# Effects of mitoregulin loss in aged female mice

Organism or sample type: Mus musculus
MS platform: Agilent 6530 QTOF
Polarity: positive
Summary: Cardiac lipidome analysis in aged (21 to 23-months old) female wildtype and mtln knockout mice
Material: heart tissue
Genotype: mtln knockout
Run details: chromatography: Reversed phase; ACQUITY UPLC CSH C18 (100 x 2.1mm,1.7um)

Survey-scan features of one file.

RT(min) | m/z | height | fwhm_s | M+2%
0.71 | 613.271 | 2.0e3 | 4 | -
0.72 | 225.207 | 1.6e3 | 6 | -
0.73 | 268.105 | 1.2e4 | 6 | -
0.73 | 804.512 | 4.2e3 | 4 | -
0.73 | 665.378 | 2.1e3 | 3 | -
0.74 | 413.259 | 1.0e4 | 6 | -
0.74 | 271.527 | 8.7e3 | 9 | -
0.74 | 258.110 | 7.3e3 | 6 | -
0.74 | 150.112 | 4.6e3 | 6 | -
0.74 | 244.688 | 4.3e3 | 7 | -
0.74 | 207.136 | 4.0e3 | 8 | -
0.74 | 199.157 | 3.2e3 | 6 | -
0.74 | 319.541 | 2.2e3 | 11 | -
0.74 | 477.307 | 2.1e3 | 6 | -
0.74 | 760.482 | 1.8e3 | 4 | -
0.75 | 293.192 | 1.7e4 | 9 | -
0.75 | 242.176 | 1.5e4 | 10 | -
0.75 | 337.218 | 1.0e4 | 5 | -
0.75 | 304.866 | 9.4e3 | 12 | -
0.75 | 249.155 | 8.2e3 | 4 | -
0.75 | 340.747 | 5.9e3 | 9 | -
0.75 | 207.134 | 4.6e3 | 8 | -
0.75 | 228.179 | 4.4e3 | 5 | -
0.75 | 345.237 | 3.9e3 | 15 | -
0.75 | 455.347 | 3.8e3 | 8 | -
0.75 | 102.092 | 3.4e3 | 10 | -
0.75 | 215.149 | 3.0e3 | 7 | -
0.75 | 287.211 | 2.9e3 | 11 | -
0.75 | 171.126 | 2.9e3 | 11 | -
0.75 | 616.428 | 2.3e3 | 5 | -
0.75 | 250.693 | 2.1e3 | 8 | -
0.75 | 286.719 | 2.0e3 | 7 | -
0.75 | 130.050 | 1.8e3 | 7 | -
0.77 | 154.059 | 2.6e4 | 9 | -
0.77 | 724.511 | 2.5e4 | 9 | 12
0.77 | 114.067 | 1.4e4 | 9 | 12
0.77 | 812.563 | 1.3e4 | 9 | 17
0.77 | 193.139 | 9.8e3 | 15 | -
0.77 | 218.139 | 8.1e3 | 7 | -
0.77 | 499.373 | 6.9e3 | 9 | -
0.77 | 490.266 | 5.8e3 | 11 | -
0.77 | 241.154 | 4.8e3 | 6 | -
0.77 | 144.102 | 4.8e3 | 8 | -
0.77 | 428.800 | 4.4e3 | 9 | -
0.77 | 369.768 | 4.2e3 | 9 | -
0.77 | 248.149 | 2.7e3 | 4 | -
0.77 | 774.448 | 2.3e3 | 10 | -
0.77 | 391.254 | 2.2e3 | 8 | -
0.77 | 262.163 | 2.1e3 | 5 | -
0.78 | 585.375 | 2.6e4 | 9 | 9
0.78 | 158.154 | 2.5e4 | 7 | -
0.78 | 136.050 | 1.3e4 | 8 | -
0.78 | 206.174 | 1.2e4 | 9 | -
0.78 | 232.155 | 9.7e3 | 9 | -
0.78 | 673.427 | 8.9e3 | 9 | 16
0.78 | 306.215 | 8.0e3 | 9 | -
0.78 | 146.118 | 7.6e3 | 8 | -
0.78 | 257.520 | 7.3e3 | 9 | -
0.78 | 285.129 | 7.2e3 | 5 | -
0.78 | 387.229 | 5.5e3 | 11 | -
0.78 | 184.095 | 5.3e3 | 5 | -
0.78 | 147.077 | 4.4e3 | 6 | -
0.78 | 140.069 | 3.3e3 | 7 | -
0.78 | 176.128 | 3.0e3 | 10 | -
0.78 | 137.054 | 3.0e3 | 11 | -
0.78 | 166.088 | 2.8e3 | 6 | -
0.78 | 307.045 | 1.6e3 | 9 | -
0.79 | 322.214 | 2.5e4 | 13 | -
0.79 | 478.807 | 1.2e4 | 11 | -
0.79 | 479.309 | 7.3e3 | 29 | -
0.79 | 152.022 | 6.3e3 | 9 | -
0.79 | 267.115 | 5.1e3 | 7 | -
0.79 | 200.069 | 4.9e3 | 6 | -
0.79 | 233.079 | 4.8e3 | 10 | -
0.79 | 277.107 | 4.3e3 | 3 | -
0.79 | 274.200 | 4.2e3 | 9 | -
0.79 | 178.133 | 2.9e3 | 8 | -
0.79 | 384.180 | 2.6e3 | 8 | -
0.79 | 528.222 | 2.2e3 | 5 | -
0.79 | 371.256 | 1.8e3 | 5 | -
0.79 | 762.468 | 1.7e3 | 4 | -
0.79 | 296.067 | 1.7e3 | 5 | -
0.79 | 368.208 | 1.6e3 | 3 | -
0.80 | 106.087 | 1.2e4 | 10 | -
0.80 | 511.407 | 6.5e3 | 6 | -
0.80 | 391.780 | 5.8e3 | 11 | -
0.80 | 354.170 | 5.4e3 | 7 | -
0.80 | 156.042 | 5.4e3 | 9 | -
0.80 | 667.359 | 4.6e3 | 6 | -
0.80 | 806.496 | 4.3e3 | 6 | -
0.80 | 956.604 | 2.7e3 | 12 | -
0.80 | 270.204 | 2.7e3 | 6 | -
0.80 | 350.711 | 2.3e3 | 11 | -
0.80 | 189.058 | 1.8e3 | 6 | -
0.81 | 434.781 | 2.2e4 | 13 | -
0.81 | 338.199 | 7.1e3 | 9 | -
0.81 | 528.817 | 7.0e3 | 14 | -
0.81 | 868.553 | 6.9e3 | 9 | -
0.81 | 264.202 | 5.9e3 | 21 | -
0.81 | 394.235 | 5.8e3 | 10 | -
